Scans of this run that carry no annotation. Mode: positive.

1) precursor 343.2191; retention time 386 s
343.2186 = 999
193.1187 = 296
257.1486 = 190
231.1372 = 124
217.1172 = 97
243.1333 = 90
341.1940 = 82
179.1251 = 69
113.0795 = 54

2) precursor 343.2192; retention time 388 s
299.1964 = 999
193.1195 = 709
327.1909 = 634
343.2191 = 344
231.1352 = 248
217.1202 = 208
257.1486 = 198
119.0834 = 194
187.0715 = 184
123.0411 = 182

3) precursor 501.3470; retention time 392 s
501.3465 = 999
499.3661 = 438
469.3559 = 28
402.1626 = 24

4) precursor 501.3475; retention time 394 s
501.3475 = 999
499.3671 = 765
469.3558 = 86
431.2378 = 59
347.2510 = 42
498.3433 = 34

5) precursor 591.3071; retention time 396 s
301.1501 = 999
180.0992 = 407
302.1551 = 270
303.1656 = 238
588.3993 = 121
466.2220 = 112
589.3992 = 86
181.1027 = 70
299.1371 = 49

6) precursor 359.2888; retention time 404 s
135.1144 = 999
149.1302 = 963
121.0987 = 771
163.1454 = 576
359.2899 = 514
95.0845 = 466
107.0839 = 412
109.0989 = 396
177.1604 = 359
93.0686 = 343

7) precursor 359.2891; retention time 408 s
135.1145 = 999
149.1304 = 829
121.0993 = 547
107.0839 = 486
95.0837 = 468
109.0992 = 428
163.1456 = 425
359.2878 = 421
195.1342 = 257
93.0684 = 249

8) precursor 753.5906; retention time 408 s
359.2891 = 999
360.2922 = 280
341.2785 = 172
149.1300 = 120
323.2685 = 120
195.1352 = 114
163.1457 = 93
135.1145 = 83
263.1967 = 80
249.1813 = 79

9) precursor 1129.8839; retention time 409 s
359.2890 = 999
360.2923 = 260
341.2788 = 140
323.2689 = 45

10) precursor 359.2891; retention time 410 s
135.1145 = 999
149.1301 = 760
121.0992 = 714
107.0836 = 588
95.0835 = 483
109.0994 = 474
163.1454 = 405
133.0987 = 340
359.2877 = 321
81.0686 = 317

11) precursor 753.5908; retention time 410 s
359.2889 = 999
360.2923 = 287
341.2778 = 169
323.2681 = 114
149.1304 = 111
195.1349 = 105
163.1454 = 101
249.1813 = 85
135.1145 = 79
177.1611 = 76

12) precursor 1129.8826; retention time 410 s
359.2888 = 999
360.2924 = 276
341.2790 = 138
323.2681 = 50

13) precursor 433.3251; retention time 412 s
273.2175 = 999
255.2063 = 860
147.1148 = 333
271.2018 = 320
274.2202 = 277
415.3129 = 254
161.1309 = 164
253.1898 = 149
433.3253 = 145
415.2430 = 128

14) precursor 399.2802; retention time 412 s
149.1300 = 999
135.1143 = 874
121.0998 = 618
163.1448 = 533
323.2678 = 490
95.0841 = 478
359.2893 = 452
175.1456 = 379
109.0996 = 343
161.1295 = 310

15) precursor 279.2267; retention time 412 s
225.1806 = 999
211.1659 = 658
107.0845 = 376
149.0176 = 363
209.1490 = 267
149.1289 = 260
197.1464 = 234
95.0844 = 200
91.0536 = 196
125.0929 = 193

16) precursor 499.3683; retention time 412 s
415.2453 = 999
499.3663 = 820
433.2554 = 685
451.2643 = 451
397.2338 = 430
497.3535 = 210
416.2482 = 162
434.2631 = 119
469.3543 = 105
124.0382 = 70

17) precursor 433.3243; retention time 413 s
255.2069 = 999
273.2170 = 767
256.2101 = 204
274.2201 = 188
161.1301 = 182
415.3125 = 137
147.1154 = 137
159.1145 = 88
173.1304 = 85
416.3188 = 66

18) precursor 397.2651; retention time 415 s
397.2640 = 999
357.2755 = 58
161.1308 = 47
321.2514 = 40
155.0720 = 33
121.0980 = 32
147.1121 = 30

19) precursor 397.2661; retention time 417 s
397.2654 = 999
135.1156 = 51
109.0965 = 45

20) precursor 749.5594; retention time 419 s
357.2734 = 999
323.2496 = 416
358.2765 = 272
339.2609 = 251
453.2909 = 211
375.2806 = 168
340.2637 = 123
147.1139 = 105
177.1113 = 86
324.2523 = 71

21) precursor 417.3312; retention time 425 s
137.0577 = 999
138.0609 = 171
339.2151 = 109
321.2056 = 97
121.0616 = 69
163.0731 = 68
177.0891 = 61
207.0978 = 53
165.0858 = 48
340.2245 = 45

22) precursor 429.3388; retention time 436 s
429.3394 = 999
165.0886 = 198
163.0750 = 53
151.0705 = 51

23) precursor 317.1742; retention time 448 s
317.1733 = 999
209.0820 = 54
297.1387 = 47

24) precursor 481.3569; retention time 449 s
481.3566 = 999
479.3056 = 405
315.2251 = 138
397.3024 = 123
109.0986 = 58
451.3471 = 54

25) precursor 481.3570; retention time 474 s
481.3566 = 999
451.3428 = 157
479.3416 = 136
479.3101 = 130
452.3585 = 111
337.1916 = 95

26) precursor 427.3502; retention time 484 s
165.0885 = 999
149.0925 = 165
205.1170 = 162
203.1040 = 153
191.1030 = 110
163.1102 = 103
177.0883 = 101
166.0936 = 82
231.1323 = 79
137.0944 = 75

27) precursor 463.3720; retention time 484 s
165.0881 = 999
205.1190 = 220
427.3495 = 205
177.0872 = 174
166.0910 = 174
191.1033 = 140
203.1034 = 123
149.0927 = 118
163.1078 = 99
231.1314 = 82

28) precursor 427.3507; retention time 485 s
165.0885 = 999
166.0919 = 185
205.1175 = 177
149.0947 = 114
191.1016 = 107
163.0728 = 98
177.0904 = 88
163.1095 = 78
203.1048 = 75
151.0706 = 74

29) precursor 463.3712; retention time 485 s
165.0887 = 999
427.3489 = 198
205.1197 = 136
166.0900 = 125
191.1055 = 115
203.1014 = 89
177.0885 = 76
163.1094 = 69
428.3574 = 69
231.1323 = 67

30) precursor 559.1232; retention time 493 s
559.1234 = 999
301.2081 = 147
223.0603 = 69
357.0644 = 46
301.0581 = 42
356.0627 = 37
302.2108 = 36
268.9933 = 33
283.0411 = 32
355.0648 = 31

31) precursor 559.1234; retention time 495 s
559.1216 = 999
301.0488 = 41

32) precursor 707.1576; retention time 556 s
707.1568 = 999
117.0878 = 29
144.0761 = 28
184.0685 = 25
356.0680 = 20
286.8083 = 20
233.1726 = 20
133.0842 = 19
357.0679 = 19
285.0104 = 19

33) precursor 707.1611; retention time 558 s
707.1601 = 999
284.8126 = 62
117.0910 = 53
400.7377 = 50
115.0742 = 49
133.0820 = 45

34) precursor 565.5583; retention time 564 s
310.3066 = 999
282.2762 = 876
299.3037 = 317
283.2797 = 247
327.3338 = 232
311.3110 = 232
281.2890 = 210
309.3252 = 193
565.5616 = 120
284.8119 = 70

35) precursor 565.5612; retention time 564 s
282.2749 = 999
310.3074 = 931
311.3096 = 242
283.2778 = 240
281.2924 = 199
327.3333 = 177
309.3205 = 175
299.3015 = 136
565.5571 = 75
300.3014 = 59

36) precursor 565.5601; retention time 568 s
282.2756 = 999
310.3071 = 903
311.3088 = 206
299.3019 = 203
281.2922 = 183
283.2785 = 170
327.3330 = 166
309.3239 = 153
565.5551 = 72
328.3361 = 57

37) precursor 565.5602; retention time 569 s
282.2762 = 999
310.3068 = 996
311.3102 = 229
299.3014 = 225
283.2805 = 213
327.3340 = 191
309.3222 = 187
281.2923 = 187
565.5582 = 116
300.3082 = 46

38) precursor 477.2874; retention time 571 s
253.0395 = 999
309.0993 = 405
254.0434 = 193
184.8875 = 153
365.1641 = 116
310.1051 = 107
147.1157 = 94
242.8456 = 90
461.2491 = 85
177.0069 = 78

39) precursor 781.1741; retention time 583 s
781.1780 = 999
355.0677 = 46
357.0652 = 46
285.8102 = 32
218.9159 = 27
343.0078 = 27
356.0667 = 27
779.4921 = 24
223.0589 = 20
299.0533 = 20

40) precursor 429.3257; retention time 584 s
429.3246 = 999
184.8854 = 110
427.2950 = 83
138.1242 = 48

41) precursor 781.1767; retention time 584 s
781.1769 = 999
429.3222 = 51
371.1032 = 44
268.8167 = 42
355.0616 = 42
779.6729 = 42
357.0671 = 40
284.8073 = 36
356.0638 = 34

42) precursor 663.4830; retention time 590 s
663.4833 = 999
421.2642 = 177
284.8081 = 124
576.4486 = 122
577.4638 = 75
645.4769 = 59
334.2289 = 48
429.3280 = 38
495.2737 = 37

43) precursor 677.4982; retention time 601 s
677.4954 = 999
590.4691 = 140
284.8106 = 68
80.9472 = 63
184.8844 = 63
674.9241 = 63
216.9184 = 62
435.2765 = 57
436.2851 = 56
344.7650 = 47

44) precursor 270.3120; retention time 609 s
270.3122 = 999
186.2189 = 452
254.2443 = 90
85.0986 = 52

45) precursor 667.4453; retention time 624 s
667.4446 = 999
216.9182 = 110
226.9516 = 75
128.9518 = 61
284.8103 = 46

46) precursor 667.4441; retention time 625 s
667.4439 = 999
158.9624 = 61
216.9208 = 60
208.8923 = 45
226.9437 = 43
90.9764 = 41
665.3577 = 39
200.9493 = 35
106.9647 = 34

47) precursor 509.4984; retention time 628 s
282.2757 = 999
254.2444 = 807
253.2610 = 171
299.3015 = 170
281.2905 = 147
226.2136 = 137
310.3069 = 121
283.2731 = 119
255.2523 = 109
271.2692 = 101

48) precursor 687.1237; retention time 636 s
687.1265 = 999
685.4239 = 131
684.9612 = 100
684.7026 = 83
684.4536 = 77
216.9181 = 77
158.9601 = 40
206.8912 = 35
526.3349 = 34

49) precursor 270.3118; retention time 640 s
270.3116 = 999
186.2193 = 538

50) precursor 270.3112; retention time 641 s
270.3117 = 999
186.2180 = 306
254.2436 = 65
102.1275 = 63
184.2038 = 52
230.1362 = 47

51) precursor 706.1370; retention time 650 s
706.1367 = 999
216.9268 = 54
206.8881 = 49
80.9457 = 46
226.9471 = 43
551.3239 = 29
703.1756 = 26
64.9768 = 24

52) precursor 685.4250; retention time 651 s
685.4241 = 999
683.3454 = 6
226.9462 = 5

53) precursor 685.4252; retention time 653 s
685.4246 = 999

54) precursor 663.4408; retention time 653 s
495.2594 = 999
551.3188 = 614
607.3792 = 390
552.3258 = 272
439.1968 = 251
496.2579 = 203
440.2020 = 169
608.3802 = 131
663.4362 = 120
383.1364 = 85

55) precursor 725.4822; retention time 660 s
685.4246 = 999
686.4297 = 609
725.4837 = 554
226.9484 = 117
216.9176 = 116
687.4440 = 89
158.9628 = 68
218.9178 = 49
352.8941 = 48
722.2048 = 46

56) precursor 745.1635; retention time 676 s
745.1622 = 999
226.9508 = 61
743.3708 = 58
725.4860 = 41
743.2387 = 41

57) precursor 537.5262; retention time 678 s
282.2751 = 999
299.3012 = 229
283.2776 = 176
281.2894 = 140

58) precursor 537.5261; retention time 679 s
282.2748 = 999
283.2779 = 227
299.3003 = 186
281.2908 = 171

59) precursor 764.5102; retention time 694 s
764.5118 = 999
226.9490 = 115
158.9625 = 50
761.9883 = 46
639.3259 = 39
380.2379 = 37
761.5042 = 37

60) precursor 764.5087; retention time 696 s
764.5118 = 999
226.9466 = 126
762.6967 = 29
158.9618 = 28
761.9930 = 28
751.2441 = 26

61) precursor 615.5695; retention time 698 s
615.5704 = 999
613.3366 = 49

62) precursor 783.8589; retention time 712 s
783.8583 = 999
782.1735 = 51
765.7344 = 38
781.1666 = 37

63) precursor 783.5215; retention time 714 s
783.5236 = 999
216.9188 = 99
226.9473 = 78
613.3248 = 51
777.5267 = 36
781.5146 = 35

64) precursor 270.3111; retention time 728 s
270.3106 = 999
186.2184 = 297
230.1370 = 72
102.1266 = 45
189.1105 = 38
148.0820 = 31
187.2196 = 27
184.2047 = 22

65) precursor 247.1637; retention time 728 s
124.0856 = 999
148.0849 = 267
107.0589 = 105
125.0886 = 69
165.1112 = 57
83.0604 = 42

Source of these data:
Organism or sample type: Homo sapiens
MS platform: maXis
Preparation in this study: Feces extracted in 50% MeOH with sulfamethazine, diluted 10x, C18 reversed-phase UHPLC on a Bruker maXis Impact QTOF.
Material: feces
Treatment: no buffer
Method: C18 RP-UHPLC, Bruker maXis Impact
Clinical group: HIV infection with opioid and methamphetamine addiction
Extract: 50% methanol
Title: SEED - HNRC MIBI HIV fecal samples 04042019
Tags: CMI, SEED, HIV, fecal, Human
